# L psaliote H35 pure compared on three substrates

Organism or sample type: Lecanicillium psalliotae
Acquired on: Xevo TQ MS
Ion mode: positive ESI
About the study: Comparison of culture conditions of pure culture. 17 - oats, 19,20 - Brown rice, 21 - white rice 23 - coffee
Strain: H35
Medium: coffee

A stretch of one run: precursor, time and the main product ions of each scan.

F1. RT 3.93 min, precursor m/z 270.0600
mz_values: [256.0953, 255.0847, 254.1201, 254.0786, 252.1047, 252.0650, 245.0902, 242.1156, 242.0832, 241.0998, 228.1008, 228.0739, 227.0703, 226.0830, 225.0665, 214.0867, 202.0828, 187.0850]
intensity_values: [67, 53, 57, 52, 46, 60, 41, 63, 63, 40, 83, 53, 100, 48, 48, 42, 52, 41]

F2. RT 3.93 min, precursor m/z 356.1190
mz_values: [340.1567, 340.1179, 338.1426, 338.1237, 338.0985, 337.1714, 337.1139, 328.1219, 327.1267, 314.0998, 313.1160, 311.1399, 310.1106, 298.1212, 297.1104, 296.1375, 296.0540, 162.0907]
intensity_values: [100, 69, 61, 43, 33, 44, 44, 33, 35, 35, 40, 72, 51, 42, 34, 38, 68, 47]

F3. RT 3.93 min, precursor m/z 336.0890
mz_values: [322.1100, 321.1147, 320.1304, 320.1145, 320.0943, 319.1362, 319.1092, 318.1147, 317.0904, 310.1259, 309.1238, 308.1655, 296.0883, 294.0822, 293.1399, 293.1080, 292.1369, 226.0842]
intensity_values: [52, 84, 100, 34, 50, 33, 34, 59, 31, 49, 34, 31, 41, 30, 37, 53, 63, 33]

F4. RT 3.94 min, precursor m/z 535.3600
mz_values: [520.2050, 520.1634, 519.1947, 519.1570, 518.2189, 518.1880, 518.1651, 518.1426, 517.2320, 517.1920, 517.1617, 516.1827, 363.1346, 291.1688, 290.1832, 263.1729, 262.1884, 188.0688]
intensity_values: [61, 82, 43, 45, 69, 50, 52, 45, 47, 51, 61, 55, 100, 58, 76, 47, 81, 53]

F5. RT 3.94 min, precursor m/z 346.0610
mz_values: [332.1302, 331.1269, 331.0803, 330.1508, 330.1212, 329.1829, 329.1222, 329.0985, 328.1598, 328.1172, 327.1422, 320.1226, 317.1421, 316.1512, 306.1208, 303.1189, 302.1270, 272.0877]
intensity_values: [36, 37, 33, 42, 36, 33, 29, 51, 30, 100, 57, 30, 35, 30, 28, 40, 28, 34]

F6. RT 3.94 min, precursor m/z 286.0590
mz_values: [286.0567, 270.1160, 270.0751, 268.0988, 268.0604, 260.1242, 258.1097, 257.0980, 245.0394, 244.1258, 244.0921, 243.1048, 243.0880, 242.1093, 242.0785, 241.0998, 240.1029, 205.1012]
intensity_values: [37, 72, 66, 100, 52, 41, 53, 33, 38, 43, 58, 43, 42, 42, 39, 35, 37, 35]

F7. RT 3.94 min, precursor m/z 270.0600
mz_values: [255.1117, 255.0798, 254.1155, 253.0976, 253.0788, 252.0631, 251.0684, 242.1192, 242.0811, 230.0828, 229.0783, 228.1020, 228.0652, 226.0903, 213.0796, 213.0610, 202.0855, 200.0737]
intensity_values: [59, 71, 100, 57, 56, 69, 64, 57, 85, 60, 56, 77, 59, 97, 72, 66, 55, 60]

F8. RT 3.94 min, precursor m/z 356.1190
mz_values: [341.1193, 340.1152, 339.1308, 338.1361, 338.1017, 337.1220, 315.0973, 314.1112, 313.1257, 310.1165, 296.0925, 296.0558, 237.1023, 236.0821, 235.0864, 222.0802, 213.1029, 123.0443]
intensity_values: [9, 15, 11, 27, 14, 11, 12, 9, 17, 9, 13, 18, 16, 14, 100, 10, 11, 10]

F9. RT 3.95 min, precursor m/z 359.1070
mz_values: [237.1016, 236.0908, 235.0867, 222.0834, 221.0702]
intensity_values: [21, 18, 100, 4, 6]

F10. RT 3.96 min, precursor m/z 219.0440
mz_values: [206.0956, 205.1064, 204.0951, 203.0948, 203.0812, 202.0465, 193.0974, 191.0842, 178.0903, 177.0907, 176.1066, 176.0773, 175.0764, 165.0694, 161.0615, 160.0818, 159.0869, 159.0756]
intensity_values: [12, 11, 22, 12, 20, 19, 15, 13, 23, 100, 11, 27, 15, 11, 17, 13, 24, 22]

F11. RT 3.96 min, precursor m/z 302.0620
mz_values: [287.1329, 286.1485, 286.1113, 285.1184, 285.0850, 284.1273, 284.0995, 283.1520, 283.1061, 274.1190, 274.0958, 260.0891, 259.1105, 258.1149, 256.0889, 246.1092, 242.0763, 229.1357]
intensity_values: [33, 42, 32, 26, 44, 28, 100, 39, 85, 28, 27, 30, 33, 67, 28, 28, 27, 48]

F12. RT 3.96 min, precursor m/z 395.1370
mz_values: [395.1314, 380.1543, 380.1173, 379.1458, 379.1217, 378.1917, 378.1774, 378.1562, 378.1345, 377.1478, 376.1438, 376.1133, 366.1331, 364.1522, 352.1047, 338.1377, 323.1345, 234.1107]
intensity_values: [100, 50, 28, 20, 23, 25, 19, 32, 32, 28, 33, 22, 20, 25, 22, 35, 22, 19]

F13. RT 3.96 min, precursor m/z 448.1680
mz_values: [434.1562, 434.1114, 433.1749, 433.1507, 433.1341, 432.1405, 431.1612, 430.1913, 430.1625, 430.1279, 417.1536, 413.1508, 406.1588, 405.2221, 405.1798, 363.0862, 354.1353, 327.1193]
intensity_values: [53, 47, 52, 58, 49, 89, 100, 59, 60, 99, 65, 53, 52, 71, 69, 56, 56, 67]

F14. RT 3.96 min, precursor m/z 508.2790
mz_values: [493.1979, 492.2815, 492.1974, 492.1646, 491.2720, 491.2169, 491.1712, 490.2678, 490.2032, 490.1570, 489.2012, 466.1570, 465.1643, 463.1768, 383.2235, 350.1698, 194.0940, 194.0821]
intensity_values: [24, 33, 34, 35, 35, 17, 15, 100, 22, 26, 20, 14, 16, 14, 27, 23, 35, 16]

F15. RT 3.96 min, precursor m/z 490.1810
mz_values: [490.1808, 474.2201, 474.1872, 474.1476, 473.2073, 473.1432, 472.2095, 472.1876, 472.1339, 458.1575, 447.1775, 446.1930, 432.1690, 429.1558, 410.1512, 394.1823, 378.1571, 258.1171]
intensity_values: [100, 7, 15, 9, 11, 8, 12, 9, 10, 7, 6, 7, 10, 8, 6, 7, 6, 7]

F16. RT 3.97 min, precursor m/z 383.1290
mz_values: [383.1302, 369.1163, 368.2139, 368.1728, 368.1414, 367.1298, 366.1848, 366.1657, 366.1352, 365.1831, 365.1573, 365.1408, 364.1151, 355.1655, 341.1314, 340.1524, 324.1206, 204.1031]
intensity_values: [100, 31, 24, 26, 77, 24, 24, 26, 75, 31, 32, 25, 45, 77, 33, 40, 44, 33]

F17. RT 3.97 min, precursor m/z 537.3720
mz_values: [537.3646, 523.1887, 520.1847, 518.2263, 507.1616, 494.2045, 407.2723, 406.2726, 396.1771, 379.2771, 378.2749, 293.1858, 266.1957, 265.1902, 153.1107, 152.1068, 86.0961, 81.0329]
intensity_values: [37, 5, 5, 4, 5, 4, 4, 16, 4, 11, 45, 50, 14, 100, 4, 33, 15, 17]

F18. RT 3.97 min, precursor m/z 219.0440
mz_values: [207.0333, 205.0683, 204.1015, 203.0757, 202.0838, 201.1031, 201.0456, 200.0683, 194.0813, 190.0879, 180.0673, 177.0863, 177.0426, 176.0939, 176.0723, 160.0760, 148.0714, 146.0617]
intensity_values: [35, 44, 36, 75, 50, 68, 81, 37, 34, 36, 34, 60, 33, 35, 100, 33, 49, 41]

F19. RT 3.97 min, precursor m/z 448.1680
mz_values: [433.1389, 432.2139, 432.1523, 432.1079, 431.2030, 431.1706, 431.1432, 430.1766, 429.1247, 405.1408, 404.1554, 392.1357, 389.1364, 388.2424, 388.1449, 363.1008, 363.0840, 329.0967]
intensity_values: [52, 33, 100, 27, 32, 33, 46, 31, 35, 44, 49, 30, 26, 29, 40, 53, 41, 28]

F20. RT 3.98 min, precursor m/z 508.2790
mz_values: [508.2747, 493.2899, 493.1850, 493.1633, 492.2830, 492.1993, 492.1538, 492.1281, 491.2506, 491.2196, 491.1898, 490.2550, 490.2258, 490.1971, 490.1641, 448.1338, 385.2360, 194.0931]
intensity_values: [28, 22, 6, 7, 100, 8, 5, 6, 7, 7, 16, 5, 6, 5, 8, 6, 29, 12]

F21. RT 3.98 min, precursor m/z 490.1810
mz_values: [490.1801, 476.1523, 475.1858, 474.1842, 474.1455, 473.2002, 473.1693, 473.1409, 472.1698, 471.1868, 458.2115, 447.1539, 445.2097, 444.1796, 432.1585, 415.1672, 324.1309, 220.1040]
intensity_values: [100, 10, 18, 12, 21, 18, 11, 14, 26, 13, 10, 11, 15, 13, 12, 10, 13, 11]

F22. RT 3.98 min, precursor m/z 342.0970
mz_values: [342.0928, 327.1429, 326.1426, 326.1157, 325.1164, 324.1593, 324.1219, 324.0875, 323.1345, 323.1051, 299.1416, 298.1113, 285.1191, 283.1469, 282.1152, 281.0868, 256.0957, 242.0766]
intensity_values: [100, 29, 43, 32, 32, 54, 62, 26, 37, 26, 37, 38, 30, 26, 40, 37, 26, 32]

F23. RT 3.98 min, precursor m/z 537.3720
mz_values: [523.2159, 522.2392, 521.2010, 521.1539, 520.2479, 520.1685, 519.1633, 518.1981, 495.1917, 494.1983, 480.1422, 406.2749, 379.2741, 378.2695, 293.1798, 266.1962, 265.1904, 152.1092]
intensity_values: [31, 26, 43, 29, 26, 37, 40, 44, 23, 22, 24, 28, 22, 61, 45, 21, 100, 29]

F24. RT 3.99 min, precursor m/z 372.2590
mz_values: [357.1750, 356.1563, 356.1339, 355.1448, 355.1176, 354.1378, 354.1175, 353.1328, 346.1425, 342.1296, 337.1161, 330.1765, 330.1295, 328.1570, 328.1310, 326.1382, 314.1135, 232.1301]
intensity_values: [51, 100, 66, 64, 37, 49, 69, 30, 30, 46, 33, 35, 41, 32, 32, 50, 37, 54]

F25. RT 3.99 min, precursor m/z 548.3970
mz_values: [532.1931, 531.2006, 530.2285, 530.1788, 529.2039, 518.1614, 516.2079, 506.2101, 435.2879, 417.2892, 389.2906, 388.2054, 384.1642, 304.2021, 277.2080, 276.2068, 263.1524, 163.1230]
intensity_values: [43, 21, 18, 29, 20, 17, 18, 18, 22, 65, 33, 17, 18, 52, 31, 99, 22, 100]

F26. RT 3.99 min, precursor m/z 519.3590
mz_values: [519.3541, 504.2002, 503.2068, 503.1465, 502.1915, 502.1504, 501.2111, 500.2018, 477.1616, 476.2013, 459.1425, 406.2678, 390.1602, 387.1343, 275.1774, 248.1831, 247.1800, 86.0968]
intensity_values: [100, 4, 3, 3, 5, 2, 3, 3, 2, 2, 2, 5, 2, 2, 5, 8, 30, 3]

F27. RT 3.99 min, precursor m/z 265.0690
mz_values: [265.0714, 253.0777, 249.0989, 248.1104, 247.1085, 240.0991, 240.0611, 238.0854, 237.0831, 229.0981, 225.0885, 224.0686, 223.1085, 223.0919, 219.1104, 205.0956, 203.0816, 191.0827]
intensity_values: [41, 9, 8, 21, 100, 13, 8, 13, 11, 20, 9, 10, 20, 8, 16, 17, 25, 12]

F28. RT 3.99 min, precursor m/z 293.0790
mz_values: [278.1134, 278.0802, 277.1528, 277.0942, 274.1005, 269.0800, 268.1006, 267.1162, 266.1191, 252.1053, 252.0855, 251.0764, 250.1173, 250.0840, 237.1186, 237.0951, 235.0861, 212.0921]
intensity_values: [87, 59, 53, 54, 55, 98, 84, 59, 55, 50, 74, 59, 65, 61, 59, 100, 54, 65]

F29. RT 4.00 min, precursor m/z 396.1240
mz_values: [382.1660, 382.1272, 381.1635, 381.1257, 380.1530, 380.1250, 380.1048, 380.0876, 378.1322, 378.0947, 377.1323, 367.1631, 354.1545, 354.1321, 350.1402, 340.1212, 336.1225, 336.0874]
intensity_values: [66, 84, 88, 67, 100, 73, 76, 53, 46, 46, 50, 45, 43, 57, 45, 50, 66, 42]

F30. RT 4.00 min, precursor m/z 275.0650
mz_values: [260.1037, 260.0703, 259.0850, 258.1187, 258.0822, 257.1226, 257.1047, 256.0980, 256.0601, 249.1147, 246.1095, 232.1341, 231.0906, 229.0985, 228.1017, 216.0992, 201.0446, 164.1035]
intensity_values: [18, 38, 34, 20, 32, 18, 20, 65, 35, 23, 26, 23, 23, 18, 17, 26, 100, 38]

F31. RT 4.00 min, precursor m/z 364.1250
mz_values: [349.1619, 349.1271, 349.1029, 348.1534, 348.1235, 348.0937, 347.1221, 346.1434, 346.1100, 345.1325, 322.1505, 308.1200, 307.1057, 306.1328, 303.1048, 283.1215, 279.0961, 231.0657]
intensity_values: [57, 72, 74, 58, 100, 53, 96, 53, 71, 56, 57, 51, 84, 52, 49, 64, 61, 77]

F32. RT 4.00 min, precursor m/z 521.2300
mz_values: [506.1758, 506.1419, 505.1988, 505.1695, 504.2216, 504.1929, 504.1631, 503.2531, 503.2031, 503.1360, 502.2590, 502.1925, 479.1715, 478.1863, 464.2085, 389.1443, 345.1236, 247.1789]
intensity_values: [43, 49, 47, 39, 58, 94, 80, 44, 96, 49, 100, 89, 39, 41, 66, 39, 41, 42]

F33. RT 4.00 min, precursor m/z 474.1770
mz_values: [459.1774, 458.2129, 458.1694, 457.1820, 457.1323, 456.2035, 456.1767, 456.1475, 455.1853, 445.1844, 443.1726, 442.1767, 431.1628, 429.1743, 427.2141, 417.1054, 415.1327, 354.1453]
intensity_values: [100, 46, 64, 68, 40, 31, 93, 50, 44, 36, 34, 36, 44, 35, 41, 33, 32, 34]

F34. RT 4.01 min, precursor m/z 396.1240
mz_values: [382.1704, 381.1520, 380.1460, 380.1115, 380.0737, 378.1336, 377.1478, 377.1118, 366.1614, 354.1337, 353.1494, 352.1696, 351.1643, 350.1393, 338.1385, 336.1271, 265.1058, 244.0913]
intensity_values: [38, 48, 100, 72, 38, 88, 65, 42, 39, 60, 58, 43, 40, 63, 40, 37, 42, 47]

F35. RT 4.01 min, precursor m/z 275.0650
mz_values: [262.1326, 262.0905, 260.0781, 259.1380, 259.0970, 257.1291, 257.0773, 256.0982, 249.1162, 249.1015, 248.1250, 248.0936, 235.1124, 234.0523, 221.0954, 216.1073, 201.0462, 195.0781]
intensity_values: [55, 36, 30, 31, 29, 41, 31, 42, 31, 28, 58, 33, 66, 31, 75, 28, 100, 43]

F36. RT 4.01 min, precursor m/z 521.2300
mz_values: [521.2344, 506.1787, 505.2046, 505.1639, 504.2813, 504.2200, 504.1983, 503.2025, 503.1703, 502.1633, 490.1950, 476.1712, 475.2026, 474.1760, 391.1084, 388.1838, 262.1056, 172.0710]
intensity_values: [100, 22, 12, 8, 8, 10, 10, 15, 10, 13, 8, 9, 13, 15, 10, 15, 10, 11]

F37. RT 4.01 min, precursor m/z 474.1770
mz_values: [459.2293, 459.1993, 459.1541, 458.1657, 457.1703, 456.1889, 456.1511, 455.1971, 447.1429, 431.1533, 430.1923, 427.1514, 353.1093, 340.2274, 255.1145, 249.0765, 223.1487, 130.0596]
intensity_values: [43, 35, 56, 100, 59, 50, 53, 35, 37, 62, 46, 38, 35, 61, 36, 34, 45, 35]

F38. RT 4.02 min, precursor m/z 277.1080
mz_values: [262.1350, 261.0959, 260.0947, 258.1107, 251.1172, 249.1632, 249.1245, 248.1191, 238.0876, 235.1106, 234.0899, 232.1295, 223.1064, 221.0963, 201.0467, 197.0985, 195.0770, 183.0778]
intensity_values: [51, 17, 16, 18, 14, 14, 42, 38, 20, 80, 16, 25, 17, 54, 100, 23, 25, 24]

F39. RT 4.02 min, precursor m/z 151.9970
mz_values: [127.0529]
intensity_values: [100]

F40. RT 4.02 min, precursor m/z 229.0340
mz_values: [215.0575, 214.0841, 214.0615, 213.0814, 212.0760, 211.0759, 204.1005, 201.0726, 200.0686, 189.0584, 188.0661, 187.0779, 186.0886, 186.0589, 185.0945, 184.0830, 183.0809, 176.1070]
intensity_values: [10, 10, 55, 9, 21, 88, 44, 12, 9, 10, 12, 14, 11, 15, 10, 22, 100, 9]

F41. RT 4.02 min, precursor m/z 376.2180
mz_values: [362.1432, 362.1012, 361.1708, 361.0990, 360.1591, 360.0836, 359.1431, 358.1397, 358.1148, 349.1487, 349.1154, 336.1209, 334.1088, 333.1596, 333.1174, 331.1055, 318.1230, 316.1057]
intensity_values: [76, 71, 63, 63, 90, 66, 100, 81, 62, 62, 64, 70, 92, 91, 71, 64, 92, 76]

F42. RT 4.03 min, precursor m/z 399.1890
mz_values: [385.1108, 384.1419, 383.1411, 382.1956, 382.1297, 381.1383, 380.1396, 368.1914, 368.1191, 367.1328, 355.1613, 354.1295, 339.1714, 339.1331]
intensity_values: [37, 71, 34, 38, 54, 42, 100, 35, 34, 33, 37, 57, 40, 44]

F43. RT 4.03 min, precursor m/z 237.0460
mz_values: [225.0773, 222.0905, 222.0546, 221.0865, 220.1180, 213.0816, 212.0688, 211.0907, 210.0906, 209.1067, 209.0847, 198.0840, 197.0921, 197.0728, 196.0821, 195.0942, 195.0775, 193.1029]
intensity_values: [38, 56, 43, 58, 36, 46, 58, 39, 100, 76, 51, 36, 41, 62, 68, 48, 73, 54]

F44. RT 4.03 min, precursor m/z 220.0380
mz_values: [206.0730, 204.0951, 204.0573, 202.0848, 202.0537, 201.0705, 201.0411, 194.0914, 193.0884, 193.0727, 192.1022, 192.0853, 191.0979, 182.0987, 178.0785, 178.0332, 177.0734, 161.0685]
intensity_values: [42, 47, 45, 30, 37, 45, 32, 37, 38, 28, 57, 35, 91, 44, 53, 100, 27, 41]

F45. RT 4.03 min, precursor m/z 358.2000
mz_values: [344.1816, 343.1490, 342.1321, 341.1606, 341.1155, 340.1570, 340.0969, 316.1375, 316.1005, 314.1348, 313.1587, 312.1242, 311.1532, 300.1186, 298.1280, 274.1234, 270.1155, 200.0684]
intensity_values: [64, 61, 100, 57, 54, 71, 52, 98, 92, 66, 80, 52, 71, 52, 78, 53, 58, 56]

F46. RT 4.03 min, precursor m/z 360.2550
mz_values: [360.2596, 346.1143, 345.1802, 345.1208, 344.1269, 343.1321, 342.1416, 335.1268, 334.1056, 332.1514, 328.1147, 324.0916, 320.0908, 318.1673, 318.1173, 316.1580, 281.1400, 281.1202]
intensity_values: [48, 55, 40, 78, 90, 87, 100, 39, 56, 45, 39, 46, 44, 41, 95, 52, 45, 78]

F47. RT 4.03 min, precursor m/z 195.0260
mz_values: [183.0652, 182.0815, 181.0895, 179.0871, 177.0685, 168.0746, 165.0688, 155.0767, 154.0646, 141.0675, 139.0698, 138.0663, 110.0721, 109.0402]
intensity_values: [4, 3, 4, 5, 3, 9, 4, 4, 4, 4, 10, 100, 7, 3]

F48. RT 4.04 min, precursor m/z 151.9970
mz_values: [128.0476, 127.0551, 123.0460, 114.0416, 102.0442]
intensity_values: [39, 49, 65, 100, 62]

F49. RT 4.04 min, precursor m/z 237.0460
mz_values: [223.0705, 222.0954, 221.0786, 220.1033, 219.0695, 212.1069, 211.0798, 210.0846, 209.0591, 198.0502, 197.0795, 196.0955, 196.0693, 195.1538, 195.1421, 195.0867, 182.0965, 182.0734]
intensity_values: [54, 27, 56, 18, 27, 43, 45, 51, 23, 28, 18, 28, 35, 24, 21, 100, 19, 21]

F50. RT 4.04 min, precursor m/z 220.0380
mz_values: [220.0416, 207.0414, 205.0924, 204.0918, 203.0312, 202.0843, 202.0569, 201.0651, 196.1150, 195.0832, 192.0921, 191.0838, 180.0639, 179.0419, 179.0291, 178.0324, 177.0713, 152.0702]
intensity_values: [100, 7, 7, 7, 8, 7, 7, 7, 6, 8, 22, 10, 9, 6, 10, 79, 7, 6]

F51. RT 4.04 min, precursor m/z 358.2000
mz_values: [343.1252, 343.0647, 342.1341, 342.1108, 341.1456, 341.1137, 340.1602, 340.1261, 340.1076, 340.0877, 331.1457, 330.1325, 314.1357, 313.1141, 312.1329, 302.1082, 299.1390, 298.1452]
intensity_values: [79, 58, 81, 65, 80, 79, 97, 100, 47, 58, 49, 64, 74, 56, 55, 48, 81, 47]

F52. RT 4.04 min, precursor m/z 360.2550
mz_values: [349.1343, 348.1284, 347.0682, 345.1267, 345.1074, 344.1396, 343.1550, 342.1792, 342.1297, 335.1311, 334.1125, 321.1238, 319.1437, 318.1358, 317.1241, 317.1053, 300.1313, 281.1284]
intensity_values: [44, 30, 30, 49, 39, 87, 44, 31, 100, 34, 49, 34, 37, 32, 32, 33, 32, 39]

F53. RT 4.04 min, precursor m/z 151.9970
mz_values: [138.0723, 128.0498, 127.0556, 123.0605, 114.0475]
intensity_values: [28, 21, 100, 43, 37]

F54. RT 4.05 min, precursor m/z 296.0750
mz_values: [282.1125, 282.0772, 282.0502, 281.0872, 280.1396, 280.0909, 279.1096, 279.0646, 270.1140, 269.0822, 268.0975, 267.1157, 254.1177, 254.0810, 252.1048, 239.0907, 187.0374, 137.0243]
intensity_values: [44, 55, 65, 44, 35, 91, 54, 44, 62, 100, 57, 34, 59, 46, 63, 36, 63, 44]

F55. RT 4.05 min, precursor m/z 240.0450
mz_values: [228.0950, 226.1085, 226.0811, 225.1002, 225.0802, 224.0702, 222.0843, 214.0811, 213.0515, 211.0797, 199.0874, 199.0654, 198.0866, 198.0507, 197.0582, 195.1489, 186.0910, 168.0798]
intensity_values: [12, 17, 25, 23, 21, 31, 15, 17, 26, 28, 14, 30, 12, 19, 15, 100, 14, 15]

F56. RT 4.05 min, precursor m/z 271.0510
mz_values: [256.0611, 255.1152, 255.0733, 254.0809, 252.0856, 252.0610, 242.1233, 242.0786, 230.1155, 230.0817, 229.0842, 228.1186, 228.0994, 227.0964, 226.0856, 202.0861, 198.0892, 125.0719]
intensity_values: [43, 64, 74, 72, 51, 33, 42, 50, 64, 46, 100, 38, 64, 53, 40, 35, 60, 33]

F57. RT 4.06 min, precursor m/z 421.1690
mz_values: [407.1596, 406.1663, 406.1203, 405.1876, 405.1620, 405.1447, 405.1243, 404.1754, 404.1467, 404.1132, 403.1386, 402.1360, 392.1552, 382.1262, 363.1320, 275.1389, 246.1470, 218.1191]
intensity_values: [46, 38, 47, 42, 42, 60, 30, 58, 37, 38, 31, 56, 47, 31, 29, 56, 60, 100]

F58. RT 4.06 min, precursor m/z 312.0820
mz_values: [312.0800, 298.1255, 298.0902, 297.1220, 296.1175, 296.0887, 295.1022, 294.1121, 293.0782, 286.1093, 284.1216, 271.1116, 270.1190, 267.0952, 265.0870, 252.0977, 240.1018, 229.0970]
intensity_values: [100, 14, 19, 19, 17, 35, 30, 47, 13, 17, 28, 13, 21, 13, 12, 14, 14, 17]

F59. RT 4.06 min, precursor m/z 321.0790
mz_values: [321.0837, 306.1115, 306.0964, 305.1230, 305.0915, 304.0983, 303.1017, 302.0844, 296.1320, 295.1115, 293.1347, 281.0729, 280.0768, 278.1135, 278.0748, 264.1025, 262.1073, 208.0323]
intensity_values: [100, 52, 41, 28, 64, 46, 36, 27, 25, 28, 24, 47, 43, 51, 28, 28, 26, 31]

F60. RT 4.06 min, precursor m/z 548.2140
mz_values: [533.2238, 532.2001, 532.1580, 531.1788, 530.2437, 530.1969, 530.1511, 529.1937, 503.2414, 488.1706, 466.2081, 439.1734, 420.2825, 404.1625, 403.1608, 402.2685, 393.1713, 302.1415]
intensity_values: [49, 47, 79, 45, 56, 100, 60, 53, 49, 64, 48, 46, 53, 54, 71, 86, 47, 48]

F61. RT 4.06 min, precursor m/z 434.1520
mz_values: [420.1494, 419.1880, 419.1624, 419.1375, 418.1656, 418.1303, 417.1811, 417.1335, 416.1806, 416.1498, 415.1323, 392.1489, 391.1816, 390.1750, 388.1537, 385.1349, 257.0893, 207.1148]
intensity_values: [53, 32, 31, 61, 100, 51, 55, 58, 66, 93, 44, 57, 36, 45, 49, 31, 31, 38]

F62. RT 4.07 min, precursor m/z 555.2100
mz_values: [555.2097, 540.2354, 540.1909, 539.2091, 539.1699, 538.2589, 538.2222, 538.1820, 537.2040, 537.1656, 537.1175, 512.1815, 509.2021, 497.2178, 393.1502, 379.1742, 226.0828, 184.1052]
intensity_values: [100, 8, 16, 12, 11, 8, 9, 9, 9, 9, 7, 6, 6, 6, 8, 6, 8, 6]

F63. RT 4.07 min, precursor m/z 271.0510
mz_values: [256.0932, 255.0932, 255.0635, 254.0878, 252.1065, 252.0803, 243.0907, 242.1170, 242.0845, 230.1183, 229.1011, 228.1021, 227.0917, 226.0840, 216.1046, 214.0883, 202.0849, 125.0680]
intensity_values: [63, 48, 63, 60, 56, 100, 47, 86, 65, 48, 89, 81, 52, 60, 52, 91, 64, 53]

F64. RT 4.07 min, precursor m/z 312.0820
mz_values: [312.0782, 298.1169, 298.0760, 297.0774, 296.0964, 296.0779, 295.0954, 294.1125, 293.0826, 285.1212, 284.1254, 283.0961, 272.1293, 271.0800, 270.1116, 269.0902, 267.0885, 240.1056]
intensity_values: [100, 28, 29, 35, 42, 30, 24, 76, 44, 29, 29, 26, 25, 30, 30, 45, 25, 24]

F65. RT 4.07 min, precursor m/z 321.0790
mz_values: [307.1117, 307.0797, 306.1068, 305.1057, 304.1339, 295.1088, 295.0783, 294.1288, 290.0812, 282.1163, 282.0794, 281.0744, 280.0970, 280.0695, 279.1204, 279.0770, 278.1168, 183.0671]
intensity_values: [30, 18, 66, 100, 17, 35, 19, 19, 29, 28, 20, 21, 26, 48, 33, 24, 19, 18]

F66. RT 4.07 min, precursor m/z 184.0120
mz_values: [171.0680, 170.0856, 167.0536, 160.1422, 160.0792, 159.0926, 159.0654, 159.0439, 158.0967, 158.0579, 157.0624, 156.0825, 156.0727, 155.0714, 146.0577, 141.0704, 129.0669, 128.0484]
intensity_values: [43, 51, 44, 51, 64, 59, 43, 54, 82, 100, 66, 65, 62, 67, 46, 90, 67, 74]

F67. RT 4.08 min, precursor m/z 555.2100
mz_values: [541.2416, 540.2180, 540.1882, 539.2065, 538.2177, 538.1915, 537.1860, 536.1644, 526.1821, 511.2254, 511.2021, 394.0619, 390.1830, 364.1557, 327.1841, 296.0959, 213.0993, 177.0577]
intensity_values: [33, 31, 44, 71, 33, 57, 100, 67, 36, 32, 40, 32, 40, 31, 29, 29, 40, 28]

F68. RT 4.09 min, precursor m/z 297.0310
mz_values: [284.0639, 283.0559, 282.1068, 282.0535, 281.1107, 280.1348, 280.0952, 280.0618, 279.0659, 270.1133, 270.0760, 269.0789, 255.0668, 254.1208, 254.0797, 238.0892, 237.0898, 226.0604]
intensity_values: [3, 20, 5, 100, 4, 3, 6, 3, 3, 3, 12, 5, 3, 4, 6, 3, 3, 3]

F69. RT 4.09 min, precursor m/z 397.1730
mz_values: [382.1424, 381.1352, 380.1588, 380.1128, 378.1338, 368.1623, 354.1369, 352.1245, 351.1609, 341.1494, 338.1027, 336.1226, 298.1878, 297.1875, 280.1821, 279.1734, 147.0804, 145.0652]
intensity_values: [39, 38, 25, 29, 32, 21, 29, 17, 15, 16, 23, 15, 19, 42, 17, 44, 100, 32]

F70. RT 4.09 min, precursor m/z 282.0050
mz_values: [268.0892, 267.1024, 266.1236, 266.0801, 265.1013, 264.1036, 256.1005, 254.1163, 254.0804, 253.0898, 242.0870, 241.0791, 240.1096, 239.1221, 238.1262, 238.0881, 226.0885, 226.0606]
intensity_values: [46, 41, 37, 62, 58, 43, 45, 93, 49, 72, 38, 45, 37, 46, 40, 62, 37, 100]

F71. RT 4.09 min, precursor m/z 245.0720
mz_values: [231.1041, 231.0841, 230.0951, 229.0982, 229.0718, 229.0608, 228.0683, 227.1163, 227.0785, 226.0954, 226.0499, 216.1085, 216.0683, 205.0808, 204.1027, 203.0808, 203.0209, 201.0653]
intensity_values: [26, 64, 85, 53, 68, 26, 65, 39, 100, 46, 29, 34, 23, 28, 38, 49, 27, 26]

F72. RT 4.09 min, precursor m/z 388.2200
mz_values: [374.1501, 373.1563, 373.1086, 372.1231, 371.1606, 370.2349, 370.1612, 361.1441, 360.1211, 348.1581, 347.1591, 347.1371, 346.1498, 345.1697, 344.1559, 344.1286, 330.1017, 280.0922]
intensity_values: [75, 51, 69, 68, 100, 58, 77, 57, 62, 68, 62, 97, 54, 58, 57, 75, 62, 54]

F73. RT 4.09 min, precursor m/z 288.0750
mz_values: [273.0905, 272.1330, 272.0917, 272.0585, 271.1071, 271.0753, 270.1140, 270.0760, 269.0863, 262.0869, 247.0604, 246.1142, 242.1233, 242.1104, 230.0916, 227.0871, 217.0453, 210.0910]
intensity_values: [19, 19, 21, 19, 29, 32, 55, 100, 27, 30, 25, 30, 24, 21, 19, 24, 19, 19]

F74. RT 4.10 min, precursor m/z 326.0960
mz_values: [312.1147, 311.1066, 310.1356, 310.1104, 310.0927, 309.1302, 308.1280, 308.0930, 298.1417, 284.1275, 284.0944, 283.1460, 282.1118, 270.1106, 268.0960, 266.0742, 247.1069, 237.1297]
intensity_values: [37, 45, 37, 100, 41, 36, 80, 38, 39, 38, 35, 36, 43, 38, 44, 40, 44, 38]
